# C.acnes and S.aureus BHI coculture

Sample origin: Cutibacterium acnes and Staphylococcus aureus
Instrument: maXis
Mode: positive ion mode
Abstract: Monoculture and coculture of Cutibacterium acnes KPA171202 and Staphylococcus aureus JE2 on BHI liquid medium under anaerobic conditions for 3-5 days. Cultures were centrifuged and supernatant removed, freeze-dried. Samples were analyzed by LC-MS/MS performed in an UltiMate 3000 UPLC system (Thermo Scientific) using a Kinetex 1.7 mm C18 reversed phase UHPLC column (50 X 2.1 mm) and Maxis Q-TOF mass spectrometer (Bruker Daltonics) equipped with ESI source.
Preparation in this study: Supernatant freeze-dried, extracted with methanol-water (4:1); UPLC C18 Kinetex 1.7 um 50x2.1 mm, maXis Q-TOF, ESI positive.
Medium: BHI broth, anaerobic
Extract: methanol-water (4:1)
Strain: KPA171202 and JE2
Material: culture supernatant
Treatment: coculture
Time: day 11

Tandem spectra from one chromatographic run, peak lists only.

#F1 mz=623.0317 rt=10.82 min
125.991 4.1
269.938 4.6
274.934 5.3
289.943 7.2
290.931 4.9
291.939 6.2
311.948 4.8
329.960 5.0
331.954 17.3
333.951 4.3
351.960 6.6
352.947 6.0
353.955 6.8
373.964 4.3
393.970 31.6
395.972 5.0
413.976 19.0
415.972 18.1
455.988 28.0
457.981 5.8
475.994 28.0
476.995 4.4
477.989 44.1
478.976 4.5
540.006 100.0
541.005 12.6
558.020 34.1
623.033 99.9

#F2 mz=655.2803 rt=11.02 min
137.056 5.9
142.157 4.1
169.134 5.8
244.131 11.7
250.090 6.9
270.049 5.1
281.293 10.2
282.272 6.1
283.283 4.2
299.305 5.3
320.061 4.1
341.304 4.1
414.389 5.9
438.189 5.4
448.204 4.4
448.418 4.1
490.220 5.4
653.284 6.2
655.275 100.0

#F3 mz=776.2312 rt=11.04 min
167.057 12.2
223.065 33.0
224.066 7.9
225.040 12.5
226.059 5.0
281.053 10.3
285.008 24.0
286.013 11.9
297.082 8.2
299.060 44.2
300.061 6.6
301.062 10.1
302.059 4.5
303.023 4.8
343.013 5.1
355.070 100.0
356.071 33.3
357.069 18.5
359.027 43.2
360.030 6.9
361.024 12.9
371.102 21.8
372.094 9.1
373.085 19.1
429.090 23.6
430.086 10.7
431.094 5.4
445.125 4.9

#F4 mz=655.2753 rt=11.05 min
107.085 4.1
134.022 3.8
151.010 3.5
157.102 3.7
174.112 4.0
197.125 4.6
253.141 4.3
271.273 3.5
281.299 4.0
282.282 12.1
283.281 4.8
292.211 3.5
299.086 3.8
299.310 11.9
310.313 4.9
332.086 3.8
333.116 3.7
337.093 3.9
353.132 3.7
372.086 3.7
382.198 3.7
391.050 3.6
445.234 3.8
537.533 4.4
653.275 6.9
655.279 100.0

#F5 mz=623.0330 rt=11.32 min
204.973 9.0
269.933 11.3
274.938 4.8
287.947 6.6
289.943 6.3
290.925 5.1
311.949 4.6
329.950 6.2
331.955 17.1
349.959 4.5
351.957 6.0
354.935 4.2
373.961 4.7
393.970 25.5
394.964 5.3
413.979 22.3
415.972 20.6
455.987 18.8
457.980 6.5
475.994 24.4
477.990 49.5
478.994 5.7
538.000 4.3
540.008 95.7
541.010 10.5
558.015 30.9
621.421 4.4
623.033 100.0

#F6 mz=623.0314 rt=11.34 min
247.933 4.3
265.938 4.4
269.937 4.1
289.945 8.0
290.934 5.0
331.948 7.7
333.945 4.1
351.961 6.1
353.960 7.0
391.980 7.0
393.972 26.3
395.970 4.1
411.980 4.2
413.978 9.6
415.971 17.5
416.951 4.8
455.987 18.4
457.985 5.1
475.995 18.3
477.990 35.5
478.986 5.6
540.007 100.0
541.011 11.1
558.016 21.3
623.032 94.6

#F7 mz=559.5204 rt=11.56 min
132.104 5.9
143.066 6.0
195.108 5.5
198.151 6.3
219.031 7.1
250.033 5.5
287.133 6.9
345.146 7.4
346.109 6.2
359.159 7.3
365.174 5.8
375.128 7.2
379.165 6.0
388.252 6.1
557.457 9.3
559.516 100.0

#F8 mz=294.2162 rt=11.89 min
125.070 32.4
125.110 6.1
130.067 7.1
134.093 7.2
135.094 5.9
137.069 9.5
158.062 23.9
162.091 6.4
165.037 5.6
166.084 7.2
193.132 20.0
194.127 6.2
201.097 5.8
221.161 25.1
222.166 6.7
222.224 6.4
237.129 12.7
238.123 5.5
239.141 6.2
247.101 7.8
247.143 24.1
248.149 18.5
249.159 100.0
250.165 7.1
254.115 4.5
254.279 6.8
292.210 4.7
294.218 17.4

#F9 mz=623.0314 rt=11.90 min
127.986 8.0
176.013 6.7
176.063 10.0
226.070 9.4
226.981 7.7
274.935 7.6
321.047 8.5
331.950 10.6
351.959 17.0
353.037 6.7
353.211 7.6
373.970 9.5
393.974 23.8
411.981 8.2
413.975 14.2
415.975 6.7
433.973 6.7
455.989 13.7
475.988 24.3
477.990 43.8
505.154 6.7
520.011 7.1
540.005 100.0
541.021 9.0
558.015 36.2
579.320 6.7
621.421 7.0
623.031 98.3

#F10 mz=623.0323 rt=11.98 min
191.182 6.7
204.972 8.6
206.965 6.7
210.917 6.7
266.119 6.8
289.948 11.1
303.078 7.6
321.043 7.4
331.953 13.2
351.964 8.3
369.111 7.9
373.962 8.3
390.142 6.9
393.112 6.8
393.968 9.5
395.962 10.8
413.975 14.0
416.954 7.1
455.983 22.8
457.973 9.6
475.989 30.8
477.988 40.3
525.290 7.4
540.008 76.8
541.013 10.9
558.018 27.5
621.430 10.1
623.034 100.0

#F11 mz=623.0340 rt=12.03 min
103.008 11.9
125.991 9.0
196.001 7.0
245.936 7.7
285.108 8.6
289.936 14.5
310.010 7.1
329.096 6.7
329.958 9.8
331.945 7.2
336.186 8.5
351.959 8.6
391.977 9.0
393.977 14.8
403.143 7.0
412.010 7.7
414.964 11.0
415.965 25.6
455.985 7.3
475.990 25.5
477.993 27.8
478.993 7.2
485.148 8.2
540.005 100.0
558.024 23.8
559.013 9.3
621.418 14.1
623.031 79.1

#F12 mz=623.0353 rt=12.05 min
183.950 12.7
195.106 9.0
204.970 8.9
268.988 8.9
269.993 8.3
270.986 18.1
289.931 10.9
290.924 10.6
309.954 16.3
311.297 10.0
329.957 11.4
331.953 19.8
351.963 12.2
358.169 10.1
371.976 16.0
393.972 47.8
413.976 17.4
415.979 23.7
455.980 16.3
475.993 34.6
477.991 60.9
540.009 88.6
540.999 11.4
541.995 10.5
558.019 51.7
620.438 10.0
621.390 9.3
623.034 100.0

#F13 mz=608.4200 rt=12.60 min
132.101 3.7
147.063 6.3
154.053 3.5
167.057 11.8
191.028 3.9
205.106 3.5
222.085 3.5
239.096 16.7
285.008 12.3
299.059 14.8
300.065 3.8
325.145 3.9
344.977 5.0
345.977 4.7
355.066 17.7
358.165 4.5
423.109 3.8
453.166 3.8
457.280 3.7
608.419 100.0

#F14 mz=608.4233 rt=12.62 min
133.978 3.2
139.071 2.4
167.056 8.2
210.102 2.4
212.105 2.5
239.094 11.2
240.098 6.7
241.092 2.4
266.109 2.8
266.994 2.8
269.038 2.5
278.057 2.8
285.013 3.9
299.060 7.7
303.019 4.2
355.068 18.5
356.065 4.4
371.083 2.5
375.111 3.0
415.039 5.5
419.007 5.8
482.180 2.5
569.055 2.5
608.422 100.0

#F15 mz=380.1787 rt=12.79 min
112.077 19.9
126.087 9.0
166.048 10.4
174.115 8.8
175.028 10.7
178.089 15.8
193.130 8.5
206.114 8.1
214.104 7.7
223.100 9.0
225.169 8.0
234.114 33.5
236.128 9.5
237.121 100.0
238.124 13.8
247.987 9.5
250.141 16.9
265.117 17.5
279.174 14.1
281.102 8.5
291.171 48.2
292.176 11.9
308.198 10.1
322.214 14.1
336.189 68.5
336.225 49.0
337.232 23.4
380.177 8.0

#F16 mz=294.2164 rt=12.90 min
123.046 5.2
125.067 15.9
134.093 10.1
136.078 5.7
137.072 11.3
138.069 7.3
150.138 7.3
162.096 10.7
164.104 12.1
165.099 7.2
167.076 5.3
193.134 9.4
201.106 9.4
204.065 6.3
216.011 6.6
221.164 29.2
222.169 7.3
222.221 6.2
230.116 5.0
236.083 5.0
237.127 9.3
247.113 7.1
247.144 38.0
248.138 15.9
249.161 100.0
250.167 13.2
252.132 5.5
292.200 7.3

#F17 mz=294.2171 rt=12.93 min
124.077 5.1
125.070 32.8
126.073 5.1
130.065 5.8
137.070 19.0
149.111 5.1
152.105 5.6
158.019 5.7
158.060 18.5
162.097 5.1
164.111 6.0
172.090 4.9
190.092 7.6
191.116 8.0
212.016 4.9
213.108 6.7
221.165 35.1
222.176 9.6
223.144 5.1
231.052 5.9
237.122 10.4
238.135 8.7
239.136 8.5
247.108 6.2
247.144 46.9
249.160 100.0
250.170 24.4
294.219 53.0

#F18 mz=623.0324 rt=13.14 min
289.943 7.7
291.938 4.3
329.958 4.5
331.954 12.0
351.960 8.5
353.955 4.4
373.965 4.6
393.971 19.9
413.977 12.8
415.973 12.0
455.988 18.0
457.984 7.1
475.992 22.5
477.991 30.6
478.990 4.1
540.006 100.0
541.008 11.1
558.016 34.7
559.020 4.7
623.032 88.6

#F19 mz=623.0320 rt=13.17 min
289.944 5.9
291.939 4.4
309.952 4.7
331.953 10.9
351.960 5.7
353.955 4.1
393.970 18.8
395.966 4.9
413.978 14.2
415.974 12.5
455.989 19.1
457.984 5.9
475.994 21.4
477.989 40.5
540.006 100.0
541.011 10.5
558.017 34.7
623.032 99.6

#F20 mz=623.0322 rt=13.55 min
287.948 4.5
289.943 6.6
291.940 4.4
331.953 11.8
351.960 9.3
353.956 5.2
393.970 24.2
395.967 4.3
413.977 16.2
415.972 13.4
455.987 21.4
457.984 6.1
475.992 23.4
477.989 39.7
478.991 4.8
540.006 100.0
541.008 11.1
558.016 34.5
559.020 4.7
623.031 95.1

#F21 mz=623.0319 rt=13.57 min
287.948 5.1
289.942 7.3
290.926 4.2
291.940 4.3
331.953 12.2
333.950 4.5
351.958 7.8
353.956 5.2
373.962 4.0
393.970 23.5
413.976 13.9
415.973 14.6
455.986 21.1
457.981 5.7
475.992 23.1
477.989 37.7
478.988 4.9
540.006 100.0
541.007 11.0
558.016 32.7
559.022 5.2
623.031 92.9
